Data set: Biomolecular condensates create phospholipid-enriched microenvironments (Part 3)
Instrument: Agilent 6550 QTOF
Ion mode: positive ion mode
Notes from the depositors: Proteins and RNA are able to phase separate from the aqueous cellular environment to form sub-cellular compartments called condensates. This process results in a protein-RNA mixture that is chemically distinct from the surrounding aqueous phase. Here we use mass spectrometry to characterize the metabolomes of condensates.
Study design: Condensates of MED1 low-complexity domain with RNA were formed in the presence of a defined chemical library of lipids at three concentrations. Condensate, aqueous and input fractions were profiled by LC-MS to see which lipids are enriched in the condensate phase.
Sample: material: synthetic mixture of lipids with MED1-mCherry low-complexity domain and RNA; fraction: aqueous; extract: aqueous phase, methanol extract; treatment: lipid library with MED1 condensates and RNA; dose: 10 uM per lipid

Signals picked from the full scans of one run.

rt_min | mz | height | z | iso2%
1.09 | 460.294 | 1.4e4 | - | -
1.09 | 380.338 | 1.3e4 | - | -
1.09 | 452.396 | 1.0e4 | - | -
1.10 | 689.228 | 1.3e4 | - | -
1.12 | 341.197 | 1.3e4 | - | -
1.14 | 675.466 | 3.4e4 | - | -
1.14 | 492.323 | 2.6e4 | 1 | -
1.14 | 424.364 | 1.8e4 | - | -
1.14 | 336.324 | 1.6e4 | - | -
1.14 | 675.213 | 1.6e4 | - | -
1.14 | 496.423 | 1.5e4 | - | -
1.14 | 346.259 | 1.4e4 | - | -
1.14 | 344.228 | 1.2e4 | - | -
1.14 | 808.622 | 1.2e4 | - | -
1.14 | 100.075 | 1.2e4 | - | -
1.14 | 553.275 | 9.3e3 | - | -
1.15 | 475.298 | 2.6e4 | - | -
1.15 | 934.640 | 2.1e4 | - | -
1.15 | 224.165 | 1.2e4 | - | -
1.15 | 381.337 | 9.8e3 | - | -
1.17 | 468.391 | 2.3e4 | - | -
1.17 | 237.183 | 1.7e4 | - | -
1.17 | 341.270 | 1.4e4 | - | -
1.17 | 167.107 | 1.2e4 | - | -
1.17 | 824.619 | 1.1e4 | - | -
1.19 | 283.263 | 2.2e4 | - | -
1.19 | 196.170 | 2.1e4 | - | -
1.19 | 168.102 | 1.6e4 | - | -
1.19 | 171.138 | 1.5e4 | - | -
1.19 | 298.202 | 1.4e4 | - | -
1.19 | 258.207 | 1.3e4 | - | -
1.19 | 358.298 | 1.2e4 | - | -
1.20 | 371.316 | 2.8e4 | - | -
1.20 | 209.159 | 2.8e4 | - | -
1.20 | 263.234 | 2.1e4 | - | -
1.20 | 149.059 | 2.0e4 | - | -
1.20 | 325.273 | 1.8e4 | - | -
1.20 | 342.227 | 1.8e4 | - | -
1.20 | 569.436 | 1.5e4 | - | -
1.20 | 201.106 | 1.5e4 | - | -
1.20 | 328.286 | 1.4e4 | - | -
1.20 | 343.288 | 1.4e4 | - | -
1.20 | 322.296 | 1.3e4 | - | -
1.20 | 181.122 | 1.3e4 | - | -
1.20 | 249.221 | 1.3e4 | - | -
1.20 | 102.127 | 1.3e4 | - | -
1.20 | 302.235 | 1.2e4 | - | -
1.20 | 253.179 | 1.2e4 | - | -
1.20 | 369.301 | 1.1e4 | - | -
1.20 | 250.183 | 1.1e4 | - | -
1.20 | 482.408 | 1.1e4 | - | -
1.20 | 298.277 | 1.1e4 | - | -
1.20 | 327.078 | 1.1e4 | - | -
1.20 | 197.155 | 1.1e4 | - | -
1.20 | 604.473 | 1.1e4 | - | -
1.20 | 344.014 | 1.0e4 | - | -
1.20 | 251.197 | 9.7e3 | - | -
1.20 | 89.034 | 9.6e3 | - | -
1.20 | 285.133 | 9.6e3 | - | -
1.20 | 123.044 | 9.4e3 | - | -
1.20 | 367.321 | 8.9e3 | - | -
1.20 | 397.333 | 8.5e3 | - | -
1.20 | 265.214 | 8.4e3 | - | -
1.22 | 269.247 | 3.5e4 | 1 | -
1.22 | 353.233 | 3.4e4 | - | -
1.22 | 372.239 | 3.3e4 | - | -
1.22 | 338.342 | 3.3e4 | - | -
1.22 | 154.086 | 3.3e4 | - | -
1.22 | 255.231 | 3.2e4 | - | -
1.22 | 255.194 | 3.0e4 | - | -
1.22 | 276.195 | 3.0e4 | - | -
1.22 | 241.181 | 3.0e4 | - | -
1.22 | 582.302 | 3.0e4 | 1 | -
1.22 | 307.300 | 2.9e4 | - | -
1.22 | 299.258 | 2.9e4 | - | -
1.22 | 269.211 | 2.8e4 | - | -
1.22 | 227.200 | 2.7e4 | - | -
1.22 | 313.273 | 2.7e4 | - | -
1.22 | 249.185 | 2.7e4 | - | -
1.22 | 284.295 | 2.6e4 | - | -
1.22 | 227.164 | 2.5e4 | - | -
1.22 | 432.239 | 2.5e4 | - | -
1.22 | 291.265 | 2.5e4 | - | -
1.22 | 283.226 | 2.5e4 | - | -
1.22 | 311.256 | 2.5e4 | - | -
1.22 | 267.210 | 2.5e4 | - | -
1.22 | 207.065 | 2.5e4 | - | -
1.22 | 279.161 | 2.4e4 | - | -
1.22 | 327.289 | 2.4e4 | - | -
1.22 | 213.149 | 2.3e4 | - | -
1.22 | 260.181 | 2.3e4 | - | -
1.22 | 313.234 | 2.3e4 | - | -
1.22 | 236.129 | 2.3e4 | - | -
1.22 | 285.207 | 2.2e4 | - | -
1.22 | 271.226 | 2.2e4 | - | -
1.22 | 299.222 | 2.2e4 | - | -
1.22 | 257.176 | 2.1e4 | - | -
1.22 | 585.430 | 2.1e4 | - | -
1.22 | 271.191 | 2.1e4 | - | -
1.22 | 370.259 | 2.0e4 | - | -
1.22 | 243.160 | 1.9e4 | - | -
1.22 | 532.354 | 1.9e4 | - | -
1.22 | 354.285 | 1.9e4 | - | -
1.22 | 314.271 | 1.9e4 | - | -
1.22 | 256.263 | 1.8e4 | - | -
1.22 | 349.347 | 1.8e4 | - | -
1.22 | 341.304 | 1.8e4 | - | -
1.22 | 311.294 | 1.8e4 | - | -
1.22 | 229.144 | 1.8e4 | - | -
1.22 | 230.175 | 1.8e4 | - | -
1.22 | 355.285 | 1.8e4 | - | -
1.22 | 327.254 | 1.8e4 | - | -
1.22 | 195.136 | 1.7e4 | - | -
1.22 | 243.195 | 1.7e4 | - | -
1.22 | 583.415 | 1.7e4 | - | -
1.22 | 280.190 | 1.7e4 | - | -
1.22 | 225.148 | 1.7e4 | - | -
1.22 | 300.255 | 1.6e4 | - | -
1.22 | 372.316 | 1.6e4 | - | -
1.22 | 323.186 | 1.6e4 | - | -
1.22 | 322.305 | 1.5e4 | - | -
1.22 | 308.188 | 1.5e4 | - | -
1.22 | 309.172 | 1.5e4 | - | -
1.22 | 199.169 | 1.5e4 | - | -
1.22 | 95.085 | 1.5e4 | - | -
1.22 | 210.116 | 1.5e4 | - | -
1.22 | 339.288 | 1.4e4 | - | -
1.22 | 244.191 | 1.4e4 | - | -
1.22 | 308.279 | 1.4e4 | - | -
1.22 | 131.081 | 1.4e4 | - | -
1.22 | 267.160 | 1.4e4 | - | -
1.22 | 935.643 | 1.4e4 | - | -
1.22 | 419.088 | 1.4e4 | - | -
1.22 | 325.309 | 1.4e4 | - | -
1.22 | 211.132 | 1.4e4 | - | -
1.22 | 342.303 | 1.3e4 | - | -
1.22 | 216.159 | 1.3e4 | - | -
1.22 | 412.281 | 1.3e4 | - | -
1.22 | 629.153 | 1.3e4 | - | -
1.22 | 353.305 | 1.3e4 | - | -
1.22 | 212.164 | 1.3e4 | - | -
1.22 | 289.249 | 1.3e4 | - | -
1.22 | 278.208 | 1.3e4 | - | -
1.22 | 360.275 | 1.3e4 | - | -
1.22 | 369.335 | 1.3e4 | - | -
1.22 | 706.453 | 1.3e4 | - | -
1.22 | 222.148 | 1.3e4 | - | -
1.22 | 288.219 | 1.3e4 | - | -
1.22 | 309.205 | 1.3e4 | - | -
1.22 | 273.174 | 1.2e4 | - | -
1.22 | 328.213 | 1.2e4 | - | -
1.22 | 332.243 | 1.2e4 | - | -
1.22 | 316.249 | 1.2e4 | - | -
1.22 | 356.318 | 1.2e4 | - | -
1.22 | 374.291 | 1.2e4 | - | -
1.22 | 172.097 | 1.2e4 | - | -
1.22 | 203.107 | 1.2e4 | - | -
1.22 | 274.202 | 1.2e4 | - | -
1.22 | 318.227 | 1.2e4 | - | -
1.22 | 363.362 | 1.2e4 | - | -
1.22 | 540.449 | 1.1e4 | - | -
1.22 | 383.351 | 1.1e4 | - | -
1.22 | 339.334 | 1.1e4 | - | -
1.22 | 279.268 | 1.1e4 | - | -
1.22 | 199.097 | 1.1e4 | - | -
1.22 | 313.144 | 1.1e4 | - | -
1.22 | 253.215 | 1.1e4 | - | -
1.22 | 202.144 | 1.1e4 | - | -
1.22 | 287.187 | 1.1e4 | - | -
1.22 | 200.129 | 1.1e4 | - | -
1.22 | 308.299 | 1.1e4 | - | -
1.22 | 209.187 | 1.1e4 | - | -
1.22 | 169.086 | 1.0e4 | - | -
1.22 | 275.163 | 1.0e4 | - | -
1.22 | 256.193 | 1.0e4 | - | -
1.22 | 215.128 | 1.0e4 | - | -
1.22 | 109.101 | 1.0e4 | - | -
1.22 | 397.367 | 1.0e4 | - | -
1.22 | 383.318 | 9.9e3 | - | -
1.22 | 301.206 | 9.8e3 | - | -
1.22 | 242.179 | 9.7e3 | - | -
1.22 | 335.230 | 9.5e3 | - | -
1.22 | 185.117 | 9.3e3 | - | -
1.22 | 279.230 | 9.3e3 | - | -
1.22 | 402.322 | 9.3e3 | - | -
1.22 | 309.280 | 9.2e3 | - | -
1.22 | 208.133 | 9.2e3 | - | -
1.22 | 473.265 | 9.1e3 | - | -
1.22 | 385.331 | 8.8e3 | - | -
1.22 | 771.571 | 8.6e3 | - | -
1.22 | 329.233 | 8.5e3 | - | -
1.22 | 205.085 | 8.3e3 | - | -
1.22 | 570.451 | 8.3e3 | - | -
1.24 | 368.255 | 3.5e4 | 1 | -
1.24 | 241.216 | 3.1e4 | - | -
1.24 | 236.165 | 2.9e4 | - | -
1.24 | 297.242 | 2.7e4 | - | -
1.24 | 239.157 | 2.4e4 | - | -
1.24 | 285.242 | 2.4e4 | - | -
1.24 | 297.278 | 2.3e4 | - | -
1.24 | 213.185 | 2.2e4 | - | -
1.24 | 512.417 | 2.0e4 | - | -
1.24 | 317.057 | 2.0e4 | - | -
1.24 | 246.171 | 1.8e4 | - | -
1.24 | 257.211 | 1.8e4 | - | -
1.24 | 277.250 | 1.7e4 | - | -
1.24 | 286.239 | 1.7e4 | - | -
1.24 | 355.319 | 1.6e4 | - | -
1.24 | 287.225 | 1.6e4 | - | -
1.24 | 330.266 | 1.6e4 | - | -
1.24 | 254.141 | 1.5e4 | - | -
1.24 | 170.118 | 1.5e4 | - | -
1.24 | 307.202 | 1.4e4 | - | -
1.24 | 199.134 | 1.4e4 | - | -
1.24 | 259.157 | 1.4e4 | - | -
1.24 | 259.192 | 1.3e4 | - | -
1.24 | 344.282 | 1.3e4 | - | -
1.24 | 272.223 | 1.3e4 | - | -
1.24 | 232.156 | 1.3e4 | - | -
1.24 | 163.075 | 1.3e4 | - | -
1.24 | 111.044 | 1.2e4 | - | -
1.24 | 152.107 | 1.2e4 | - | -
1.24 | 273.208 | 1.2e4 | - | -
1.24 | 223.169 | 1.2e4 | - | -
1.24 | 161.095 | 1.2e4 | - | -
1.24 | 370.333 | 1.2e4 | - | -
1.24 | 261.242 | 1.2e4 | - | -
1.24 | 123.080 | 1.2e4 | - | -
1.24 | 265.252 | 1.2e4 | - | -
1.24 | 265.181 | 1.1e4 | - | -
1.24 | 305.272 | 1.1e4 | - | -
1.24 | 281.247 | 1.1e4 | - | -
1.24 | 386.328 | 1.1e4 | - | -
1.24 | 357.302 | 1.1e4 | - | -
1.24 | 229.179 | 1.0e4 | - | -
1.24 | 225.184 | 1.0e4 | - | -
1.24 | 388.306 | 1.0e4 | - | -
1.24 | 264.196 | 1.0e4 | - | -
1.24 | 267.123 | 9.8e3 | - | -
1.24 | 281.209 | 9.8e3 | - | -
1.24 | 338.234 | 9.7e3 | - | -
1.24 | 384.349 | 9.5e3 | - | -
1.24 | 245.177 | 9.5e3 | - | -
1.24 | 228.231 | 9.5e3 | - | -
1.24 | 183.102 | 8.8e3 | - | -
1.24 | 526.433 | 8.4e3 | - | -
1.27 | 914.430 | 1.6e4 | 1 | -
1.27 | 219.173 | 1.3e4 | - | -
1.27 | 891.355 | 7.7e3 | - | -
1.28 | 907.349 | 2.6e4 | 1 | -
1.28 | 722.511 | 2.0e4 | 1 | -
1.28 | 556.443 | 8.5e3 | - | -
1.28 | 923.324 | 7.8e3 | 1 | -
1.28 | 851.252 | 6.4e3 | 1 | -
1.28 | 924.270 | 6.2e3 | - | -
1.30 | 904.875 | 1.3e4 | 1 | -
1.30 | 98.557 | 9.7e3 | - | -
1.30 | 1355.659 | 9.5e3 | 1 | -
1.30 | 776.233 | 7.9e3 | 1 | 72
1.30 | 850.252 | 7.2e3 | - | -
1.30 | 912.165 | 4.6e3 | - | -
1.32 | 902.897 | 2.7e4 | - | -
1.32 | 1388.681 | 2.5e4 | 1 | 45
1.32 | 31.438 | 2.3e4 | - | -
1.32 | 30.612 | 2.2e4 | - | -
1.32 | 30.553 | 2.0e4 | - | -
1.32 | 101.658 | 1.5e4 | - | -
1.32 | 101.854 | 1.4e4 | - | -
1.32 | 30.494 | 1.4e4 | - | -
1.32 | 1371.655 | 1.2e4 | 1 | -
1.32 | 31.736 | 1.1e4 | - | -
1.32 | 30.730 | 1.0e4 | - | -
1.32 | 98.751 | 9.3e3 | - | -
1.32 | 1336.575 | 9.1e3 | 2 | -
1.32 | 101.755 | 8.8e3 | - | -
1.32 | 102.049 | 8.1e3 | - | -
1.32 | 30.788 | 6.0e3 | - | -
1.32 | 598.390 | 5.5e3 | - | -
1.32 | 98.944 | 5.2e3 | - | -
1.32 | 898.149 | 4.8e3 | - | -
1.33 | 31.557 | 3.4e4 | - | -
1.33 | 31.497 | 3.4e4 | - | -
1.33 | 647.460 | 2.9e4 | 1 | 19
1.33 | 31.617 | 2.7e4 | - | -
1.33 | 31.676 | 1.7e4 | - | -
1.33 | 30.671 | 1.5e4 | - | -
1.33 | 695.445 | 1.3e4 | - | -
1.33 | 702.214 | 1.1e4 | 1 | 64
1.33 | 1342.924 | 8.8e3 | 1 | -
1.33 | 31.378 | 7.3e3 | - | -
1.33 | 712.471 | 6.2e3 | - | -
1.35 | 637.306 | 2.6e4 | 1 | -
1.35 | 492.347 | 2.4e4 | 1 | -
1.35 | 467.110 | 1.6e4 | - | -
1.35 | 628.195 | 1.5e4 | 1 | -
1.35 | 623.387 | 1.5e4 | 1 | -
1.35 | 554.176 | 1.2e4 | - | -
1.35 | 547.459 | 8.1e3 | - | -
1.37 | 473.318 | 2.9e4 | 1 | -
1.37 | 411.048 | 2.3e4 | - | -
1.37 | 371.101 | 2.0e4 | - | -
1.37 | 471.106 | 1.6e4 | - | -
1.37 | 473.104 | 9.4e3 | - | -
1.37 | 372.102 | 9.0e3 | - | -
1.37 | 113.133 | 9.0e3 | - | -
1.37 | 221.150 | 4.8e3 | - | -
1.37 | 575.488 | 4.7e3 | - | -
1.38 | 381.987 | 2.7e4 | - | -
1.38 | 415.043 | 1.9e4 | - | -
1.38 | 417.041 | 1.3e4 | - | -
1.40 | 133.101 | 3.5e4 | - | -
1.45 | 191.143 | 3.5e4 | - | -
1.45 | 668.351 | 3.4e4 | - | -
1.48 | 173.133 | 2.4e4 | - | -
1.48 | 673.661 | 2.4e4 | - | -
1.48 | 407.302 | 2.2e4 | - | -
1.50 | 408.308 | 2.9e4 | - | -
1.52 | 324.289 | 3.2e4 | - | -
1.53 | 348.290 | 3.1e4 | - | -
1.53 | 333.300 | 2.6e4 | - | -
1.53 | 319.298 | 2.3e4 | - | -
1.55 | 412.389 | 2.2e4 | - | -
1.55 | 928.429 | 1.6e4 | - | -
1.57 | 408.368 | 2.8e4 | - | -
1.57 | 351.312 | 2.8e4 | - | -
1.57 | 296.258 | 2.7e4 | - | -
1.57 | 400.305 | 2.1e4 | - | -
1.58 | 280.263 | 3.3e4 | - | -
1.58 | 545.368 | 2.4e4 | - | -
1.58 | 363.311 | 1.9e4 | - | -
1.58 | 930.191 | 1.5e4 | - | -
1.58 | 133.101 | 1.5e4 | - | -
1.60 | 564.447 | 2.2e4 | - | -
1.60 | 298.274 | 1.3e4 | - | -
1.60 | 356.317 | 1.1e4 | - | -
1.62 | 193.158 | 3.3e4 | - | -
1.62 | 330.032 | 1.9e4 | - | -
1.62 | 382.295 | 1.9e4 | - | -
1.62 | 175.148 | 1.6e4 | - | -
1.62 | 342.301 | 1.6e4 | - | -
1.62 | 121.051 | 1.5e4 | - | -
1.62 | 325.276 | 1.5e4 | - | -
1.62 | 307.299 | 1.4e4 | - | -
1.62 | 372.312 | 1.2e4 | - | -
1.62 | 141.091 | 1.2e4 | - | -
1.62 | 339.289 | 1.2e4 | - | -
1.62 | 277.247 | 1.1e4 | - | -
1.62 | 111.044 | 1.1e4 | - | -
1.62 | 278.210 | 9.8e3 | - | -
1.63 | 443.336 | 3.5e4 | - | -
1.63 | 332.185 | 2.8e4 | - | -
1.63 | 388.341 | 2.5e4 | - | -
1.63 | 263.234 | 2.4e4 | - | -
1.63 | 250.179 | 2.4e4 | - | -
1.63 | 109.101 | 2.2e4 | - | -
1.63 | 408.063 | 2.1e4 | - | -
1.63 | 335.320 | 2.0e4 | - | -
1.63 | 387.322 | 1.8e4 | - | -
1.63 | 286.243 | 1.8e4 | - | -
1.63 | 322.290 | 1.6e4 | - | -
1.63 | 291.263 | 1.6e4 | - | -
1.63 | 244.224 | 1.6e4 | - | -
1.63 | 237.184 | 1.6e4 | - | -
1.63 | 196.169 | 1.5e4 | - | -
1.63 | 240.195 | 1.5e4 | - | -
1.63 | 195.136 | 1.5e4 | - | -
1.63 | 344.315 | 1.4e4 | - | -
1.63 | 137.095 | 1.3e4 | - | -
1.63 | 171.138 | 1.3e4 | - | -
1.63 | 211.133 | 1.3e4 | - | -
1.63 | 199.169 | 1.3e4 | - | -
1.63 | 181.122 | 1.3e4 | - | -
1.63 | 243.160 | 1.2e4 | - | -
1.63 | 322.314 | 1.2e4 | - | -
1.63 | 230.175 | 1.2e4 | - | -
1.63 | 199.134 | 1.2e4 | - | -
1.63 | 269.174 | 1.2e4 | - | -
1.63 | 300.255 | 1.2e4 | - | -
1.63 | 115.075 | 1.1e4 | - | -
1.63 | 223.168 | 1.1e4 | - | -
1.63 | 111.080 | 1.1e4 | - | -
1.63 | 278.178 | 1.1e4 | - | -
1.63 | 229.144 | 1.1e4 | - | -
1.63 | 305.269 | 1.1e4 | - | -
1.63 | 257.211 | 1.1e4 | - | -
1.63 | 197.117 | 1.1e4 | - | -
1.63 | 215.128 | 1.0e4 | - | -
1.63 | 287.186 | 1.0e4 | - | -
1.63 | 283.155 | 1.0e4 | - | -
1.63 | 388.307 | 9.5e3 | - | -
1.63 | 210.185 | 9.5e3 | - | -
1.65 | 123.080 | 3.2e4 | - | -
1.65 | 410.346 | 2.8e4 | - | -
1.65 | 95.085 | 2.8e4 | - | -
1.65 | 254.212 | 2.7e4 | - | -
1.65 | 629.152 | 2.7e4 | - | -
1.65 | 384.311 | 2.6e4 | - | -
1.65 | 392.312 | 2.3e4 | - | -
1.65 | 267.160 | 2.1e4 | - | -
1.65 | 307.201 | 2.1e4 | - | -
